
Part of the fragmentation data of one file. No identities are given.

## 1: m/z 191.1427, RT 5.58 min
strong (>30%): 105.9628 107.0857 119.0855
medium (5-30%): 55.0546 67.0544 69.0336 69.0701 79.0542 83.0493 91.0542 93.0698 105.0696 121.0648 121.1009 131.0852 133.1014 143.0856 161.0961

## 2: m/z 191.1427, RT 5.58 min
strong (>30%): 105.9629 191.1427
medium (5-30%): 69.0335 107.0855 131.0860 133.1012 135.0804 135.1167 147.1164 149.9523 158.1093 173.1326
weak (<5%): 57.0046 75.0246 79.0542 83.0493 145.1019 149.0965

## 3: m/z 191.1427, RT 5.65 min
strong (>30%): 105.9629 191.1427
medium (5-30%): 69.0334 93.0699 107.0854 119.0856 121.1012 135.1171 173.1320
weak (<5%): 65.9683 69.0701 83.0492 133.1016 135.0809 149.0952 149.9530
